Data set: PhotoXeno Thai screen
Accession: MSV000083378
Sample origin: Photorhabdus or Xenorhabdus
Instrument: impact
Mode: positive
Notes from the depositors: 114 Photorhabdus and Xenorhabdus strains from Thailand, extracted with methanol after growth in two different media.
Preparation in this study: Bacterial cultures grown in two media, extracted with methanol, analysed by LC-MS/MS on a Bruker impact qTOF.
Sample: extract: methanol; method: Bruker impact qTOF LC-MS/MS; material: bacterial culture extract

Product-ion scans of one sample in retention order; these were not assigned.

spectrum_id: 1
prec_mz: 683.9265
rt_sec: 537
productMz: [610.4180, 498.3365, 497.3329, 385.2512, 384.2489, 356.2547, 329.1820, 285.1810, 267.1701, 187.1075]
rel: [22, 22, 69, 23, 100, 24, 72, 36, 60, 39]

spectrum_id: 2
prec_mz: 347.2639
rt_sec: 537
productMz: [340.2588, 290.7242, 257.0575, 234.1844, 136.9776, 129.1024, 115.0825, 114.0899, 111.0780, 100.1103]
rel: [61, 79, 33, 26, 22, 52, 28, 30, 25, 100]

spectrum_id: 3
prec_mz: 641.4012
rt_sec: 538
productMz: [638.2969, 596.4035, 484.3199, 483.3160, 371.2304, 370.2329, 342.2388, 258.1444, 253.1550, 129.1013]
rel: [47, 25, 25, 59, 40, 100, 37, 76, 33, 26]

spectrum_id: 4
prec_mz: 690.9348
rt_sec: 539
productMz: [497.3324, 437.1934, 384.2485, 370.2352, 343.2013, 340.2600, 326.2430, 285.1811, 267.1693, 201.1239]
rel: [38, 61, 89, 30, 33, 54, 100, 32, 43, 33]

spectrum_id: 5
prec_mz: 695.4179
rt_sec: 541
productMz: [483.3238, 437.1902, 384.2529, 370.2338, 342.2383, 326.2451, 267.1710, 253.1549, 201.1223, 119.0850]
rel: [43, 73, 40, 52, 56, 47, 58, 57, 100, 88]

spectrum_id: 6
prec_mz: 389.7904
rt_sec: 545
productMz: [333.2505, 326.2462, 277.2126, 276.7090, 230.9611, 220.1685, 214.9893, 213.1597, 142.0864, 136.9737]
rel: [70, 90, 27, 100, 39, 51, 50, 40, 41, 52]

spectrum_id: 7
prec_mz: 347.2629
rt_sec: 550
productMz: [294.1300, 234.1489, 182.1556, 157.1383, 147.0437, 136.9725, 129.1015, 114.0882, 107.0468, 95.0832]
rel: [24, 28, 26, 24, 36, 38, 45, 22, 100, 21]

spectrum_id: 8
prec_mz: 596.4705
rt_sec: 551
productMz: [596.4763, 461.3114, 326.3078, 326.2431, 277.1748, 249.1605, 244.1809, 243.1797, 213.1599, 129.1016]
rel: [27, 9, 8, 14, 10, 10, 11, 22, 10, 100]

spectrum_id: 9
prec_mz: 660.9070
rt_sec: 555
productMz: [554.3424, 469.3020, 371.2371, 370.2333, 342.2379, 329.1821, 271.1663, 253.1542, 214.1433, 129.1018]
rel: [24, 50, 29, 100, 40, 21, 23, 54, 27, 32]

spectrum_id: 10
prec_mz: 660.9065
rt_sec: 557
productMz: [554.3445, 470.3030, 469.3012, 370.2334, 356.2179, 342.2388, 328.2225, 271.1649, 253.1537, 129.1015]
rel: [31, 26, 78, 100, 63, 36, 26, 24, 43, 48]

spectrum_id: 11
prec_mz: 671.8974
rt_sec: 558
productMz: [671.8983, 572.3425, 469.3035, 439.3289, 370.2338, 356.2185, 342.2368, 326.2429, 200.1288, 129.1012]
rel: [99, 24, 41, 30, 41, 37, 21, 100, 22, 29]

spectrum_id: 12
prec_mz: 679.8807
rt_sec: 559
productMz: [679.8840, 671.3782, 670.8751, 648.8605, 439.3246, 356.2193, 329.1819, 326.2462, 213.1577, 129.1001]
rel: [100, 7, 8, 8, 7, 6, 6, 14, 7, 13]

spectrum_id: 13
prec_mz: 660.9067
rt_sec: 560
productMz: [554.3433, 469.3002, 370.2333, 357.2200, 356.2174, 342.2380, 328.2230, 253.1554, 200.1268, 129.1018]
rel: [29, 95, 73, 25, 100, 31, 44, 30, 24, 48]

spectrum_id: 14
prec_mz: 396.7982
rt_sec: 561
productMz: [354.1584, 326.2425, 276.7099, 220.1678, 213.1604, 196.1320, 142.0843, 129.1022, 114.0891, 100.1111]
rel: [79, 75, 91, 81, 56, 64, 84, 100, 78, 76]

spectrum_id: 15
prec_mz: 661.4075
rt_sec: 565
productMz: [469.3021, 370.2333, 342.2385, 329.1812, 253.1539, 214.1440, 196.1334, 187.1075, 186.1481, 129.1015]
rel: [43, 100, 48, 30, 71, 41, 41, 29, 33, 86]

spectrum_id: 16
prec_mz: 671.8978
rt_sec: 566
productMz: [671.9000, 469.3022, 439.3273, 370.2332, 342.2382, 326.2436, 253.1547, 214.1436, 186.1477, 129.1004]
rel: [92, 56, 49, 72, 33, 100, 29, 38, 32, 37]

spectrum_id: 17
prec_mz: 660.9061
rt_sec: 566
productMz: [554.8453, 554.3423, 470.3039, 469.3012, 370.2336, 356.2174, 342.2387, 253.1550, 214.1424, 129.1014]
rel: [20, 32, 19, 77, 100, 41, 25, 21, 19, 36]

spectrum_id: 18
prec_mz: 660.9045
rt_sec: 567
productMz: [469.3000, 370.2351, 356.2177, 329.1813, 328.2235, 239.1380, 200.1272, 187.1074, 182.1180, 129.1015]
rel: [41, 54, 98, 49, 71, 73, 42, 50, 51, 100]

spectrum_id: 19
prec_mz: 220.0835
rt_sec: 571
productMz: [193.0966, 192.0914, 191.0855, 190.0771, 189.0700, 165.0699, 115.0533]
rel: [4, 30, 100, 15, 16, 11, 3]

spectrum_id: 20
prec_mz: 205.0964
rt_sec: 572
productMz: [203.0849, 202.0778, 190.0772, 189.0698, 178.0779, 165.0694, 155.0597, 128.0609, 127.0537, 126.0453]
rel: [100, 97, 51, 35, 23, 13, 58, 29, 43, 8]

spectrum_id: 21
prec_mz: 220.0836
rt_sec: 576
productMz: [193.0956, 192.0918, 191.0854, 190.0773, 189.0700, 165.0697, 115.0532]
rel: [5, 32, 100, 12, 14, 9, 3]

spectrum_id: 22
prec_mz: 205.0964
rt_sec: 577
productMz: [203.0856, 202.0779, 190.0773, 189.0698, 178.0770, 165.0703, 155.0598, 128.0605, 127.0534, 115.0530]
rel: [100, 82, 51, 49, 23, 15, 46, 25, 49, 13]

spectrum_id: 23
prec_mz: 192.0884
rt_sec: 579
productMz: [190.0768, 189.0698, 165.0693, 154.0734, 135.0419, 115.0523, 107.0485, 105.0686, 98.0583, 95.0463]
rel: [90, 100, 65, 11, 11, 18, 23, 8, 17, 8]

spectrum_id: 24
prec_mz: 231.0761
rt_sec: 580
productMz: [231.0799, 220.0888, 204.0935, 203.0850, 202.0773, 192.0936, 191.0871, 126.9669, 115.0533, 113.9622]
rel: [37, 55, 30, 72, 100, 69, 77, 61, 29, 32]

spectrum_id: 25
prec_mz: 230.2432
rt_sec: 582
productMz: [220.0876, 204.0940, 203.0836, 202.0774, 193.0968, 192.0921, 191.0840, 142.0406, 113.9625, 97.9677]
rel: [48, 42, 85, 52, 36, 100, 78, 60, 43, 33]

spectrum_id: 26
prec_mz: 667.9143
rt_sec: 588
productMz: [561.8534, 561.3509, 483.3165, 371.2372, 370.2332, 342.2384, 253.1544, 214.1436, 186.1482, 129.1015]
rel: [17, 26, 60, 18, 100, 39, 30, 27, 16, 29]

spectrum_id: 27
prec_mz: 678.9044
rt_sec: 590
productMz: [678.9081, 572.8420, 572.3407, 483.3179, 371.2357, 370.2339, 342.2389, 253.1547, 214.1435, 129.1011]
rel: [68, 22, 22, 35, 20, 100, 53, 39, 39, 33]

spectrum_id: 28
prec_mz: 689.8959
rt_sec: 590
productMz: [689.8990, 688.3922, 687.8945, 687.3931, 686.8933, 685.9215, 437.1913, 370.2304, 326.2397, 214.1423]
rel: [100, 7, 31, 46, 69, 7, 7, 13, 6, 6]

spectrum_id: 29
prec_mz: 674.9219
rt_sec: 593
productMz: [568.3570, 483.3176, 439.3281, 384.2487, 370.2336, 342.2381, 326.2435, 267.1709, 214.1432, 129.1017]
rel: [32, 51, 30, 46, 100, 46, 59, 26, 28, 39]

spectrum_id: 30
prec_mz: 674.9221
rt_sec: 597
productMz: [439.3279, 384.2502, 370.2336, 356.2522, 326.2428, 285.1815, 267.1700, 214.1445, 196.1334, 143.1174]
rel: [18, 47, 21, 18, 21, 43, 100, 23, 43, 21]

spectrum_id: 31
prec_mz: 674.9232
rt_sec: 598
productMz: [384.2498, 356.2545, 329.1834, 326.2445, 285.1809, 267.1706, 214.1427, 196.1334, 187.1072, 143.1168]
rel: [66, 19, 24, 27, 39, 100, 22, 46, 22, 24]

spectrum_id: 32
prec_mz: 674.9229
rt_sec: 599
productMz: [568.8610, 568.3568, 497.3330, 384.2493, 370.2342, 356.2543, 326.2427, 285.1802, 267.1705, 196.1338]
rel: [25, 34, 32, 100, 26, 35, 36, 33, 72, 24]

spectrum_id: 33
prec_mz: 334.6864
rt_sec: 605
productMz: [314.1930, 313.6955, 305.1901, 304.6873, 296.1863, 295.6833, 258.1376, 253.1307, 248.1462, 129.1024]
rel: [17, 19, 31, 100, 11, 71, 13, 11, 11, 12]

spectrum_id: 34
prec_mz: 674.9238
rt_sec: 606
productMz: [674.9267, 568.3596, 483.3164, 439.3283, 384.2468, 370.2331, 342.2385, 326.2449, 214.1432, 129.1017]
rel: [28, 24, 49, 23, 30, 100, 45, 72, 28, 33]

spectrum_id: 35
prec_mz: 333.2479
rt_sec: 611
productMz: [330.6841, 322.1826, 321.6805, 313.1790, 312.6753, 303.6709, 275.1324, 205.0933, 187.0810, 119.0854]
rel: [32, 27, 100, 28, 73, 32, 24, 17, 24, 23]

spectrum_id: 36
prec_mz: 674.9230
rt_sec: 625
productMz: [384.2491, 356.2534, 329.1825, 326.2430, 285.1816, 268.1736, 267.1703, 196.1334, 187.1071, 143.1172]
rel: [56, 20, 21, 23, 46, 14, 100, 39, 19, 25]

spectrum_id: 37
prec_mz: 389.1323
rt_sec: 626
productMz: [389.1347, 288.0752, 277.0538, 265.0854, 259.0712, 220.0846, 219.0808, 192.0876, 149.0220, 115.0535]
rel: [100, 80, 34, 43, 44, 45, 46, 27, 30, 35]

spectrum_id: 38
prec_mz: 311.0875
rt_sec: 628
productMz: [294.3130, 219.0825, 203.0864, 193.1011, 191.0849, 187.0404, 178.0773, 136.9728, 116.0565, 115.0530]
rel: [19, 36, 32, 24, 100, 18, 19, 27, 27, 62]

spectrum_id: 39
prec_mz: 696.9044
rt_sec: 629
productMz: [696.9075, 694.8998, 694.4024, 693.8988, 692.9271, 687.0306, 439.3294, 378.2597, 356.2809, 326.2452]
rel: [100, 32, 46, 72, 6, 5, 6, 7, 6, 9]

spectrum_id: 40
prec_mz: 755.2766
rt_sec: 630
productMz: [753.4893, 588.4149, 401.2460, 400.2433, 394.2288, 390.2643, 390.1368, 389.1357, 378.2612, 176.0630]
rel: [5, 5, 20, 100, 4, 5, 13, 31, 8, 7]

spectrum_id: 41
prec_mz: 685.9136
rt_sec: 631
productMz: [685.9128, 497.3318, 453.3429, 441.2964, 385.2485, 384.2495, 285.1801, 267.1693, 214.1446, 143.1179]
rel: [69, 49, 37, 37, 34, 100, 60, 79, 31, 29]

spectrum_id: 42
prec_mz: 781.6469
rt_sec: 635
productMz: [553.4153, 552.4099, 440.3320, 439.3280, 328.2488, 327.2463, 326.2436, 213.1599, 196.1331, 185.1645]
rel: [3, 15, 9, 35, 3, 17, 100, 12, 10, 6]

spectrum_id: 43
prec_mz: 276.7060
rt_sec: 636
productMz: [220.0885, 205.1019, 203.0851, 202.0771, 192.0938, 191.0857, 190.0773, 181.0859, 180.0795, 167.0725]
rel: [100, 15, 24, 30, 89, 65, 19, 16, 53, 46]

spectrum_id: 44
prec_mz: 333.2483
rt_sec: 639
productMz: [330.2082, 311.6915, 250.2542, 196.1306, 185.1673, 179.9642, 171.1494, 147.1118, 129.1019, 114.0945]
rel: [50, 65, 72, 55, 69, 56, 85, 100, 55, 60]

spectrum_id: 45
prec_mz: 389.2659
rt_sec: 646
productMz: [374.2709, 366.2339, 280.1962, 279.1940, 230.9609, 196.0923, 188.0579, 170.0478, 154.0826, 149.0217]
rel: [5, 8, 13, 100, 5, 5, 7, 13, 10, 8]

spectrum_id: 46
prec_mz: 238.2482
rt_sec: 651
productMz: [238.2491, 159.9782, 156.0416, 144.9115, 137.0430, 136.9190, 105.0693, 105.0434, 97.1003, 95.0843]
rel: [23, 21, 30, 21, 18, 34, 100, 19, 17, 33]

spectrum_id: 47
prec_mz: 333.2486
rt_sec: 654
productMz: [326.2465, 316.2635, 276.7097, 274.2511, 220.1673, 196.1334, 150.1304, 142.0832, 129.1004, 114.0921]
rel: [26, 57, 26, 100, 69, 61, 55, 32, 49, 27]

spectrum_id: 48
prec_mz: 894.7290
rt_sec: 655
productMz: [665.4946, 553.4149, 552.4119, 440.3311, 439.3276, 327.2468, 326.2436, 213.1595, 196.1332, 185.1646]
rel: [5, 5, 15, 11, 45, 17, 100, 12, 14, 4]

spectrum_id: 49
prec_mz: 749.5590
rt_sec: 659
productMz: [394.2813, 393.2810, 392.2771, 382.2825, 381.2794, 380.2771, 279.1925]
rel: [3, 30, 100, 3, 16, 72, 3]

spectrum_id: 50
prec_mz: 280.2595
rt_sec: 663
productMz: [238.2524, 221.0927, 220.0883, 205.1014, 203.0857, 193.0955, 192.0930, 191.0859, 109.1004, 95.0837]
rel: [22, 20, 100, 18, 23, 19, 81, 43, 22, 52]

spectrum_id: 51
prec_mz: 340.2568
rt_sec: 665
productMz: [312.1261, 299.1104, 298.1125, 258.0899, 187.0039, 184.9861, 131.0020, 129.0986, 126.9670, 114.0912]
rel: [100, 50, 70, 41, 44, 57, 47, 80, 69, 62]

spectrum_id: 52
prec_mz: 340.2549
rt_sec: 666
productMz: [338.2751, 298.1106, 263.0738, 195.9684, 194.0455, 134.9545, 129.1016, 126.9680, 116.9837, 114.0895]
rel: [81, 90, 83, 74, 84, 69, 100, 78, 83, 100]

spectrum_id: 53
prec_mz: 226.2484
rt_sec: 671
productMz: [172.1209, 158.9655, 155.1143, 152.9812, 143.9973, 139.0781, 114.9458, 112.9913, 105.9042, 97.0985]
rel: [46, 35, 32, 33, 33, 29, 32, 31, 33, 100]

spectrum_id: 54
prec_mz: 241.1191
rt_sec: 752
productMz: [185.0170, 169.1249, 154.0731, 145.0638, 131.0481, 120.0793, 107.0825, 105.0692, 98.0593, 97.0627]
rel: [24, 25, 35, 30, 23, 100, 38, 50, 41, 41]

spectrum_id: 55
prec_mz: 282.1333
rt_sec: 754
productMz: [252.1256, 231.1200, 229.1221, 223.1201, 222.1152, 220.0885, 215.1072, 214.1001, 208.0978, 207.0917]
rel: [100, 16, 23, 19, 72, 13, 32, 20, 15, 24]

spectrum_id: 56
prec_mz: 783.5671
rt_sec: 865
productMz: [414.2691, 413.2656, 395.3022, 394.3005, 393.2969, 301.1407]
rel: [13, 54, 3, 21, 100, 4]

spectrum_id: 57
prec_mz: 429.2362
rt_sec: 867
productMz: [427.2413, 393.2950, 311.2976, 302.1448, 226.9509, 224.1315, 175.0094, 158.9632, 139.0730, 109.0987]
rel: [13, 21, 12, 10, 97, 10, 10, 100, 10, 9]
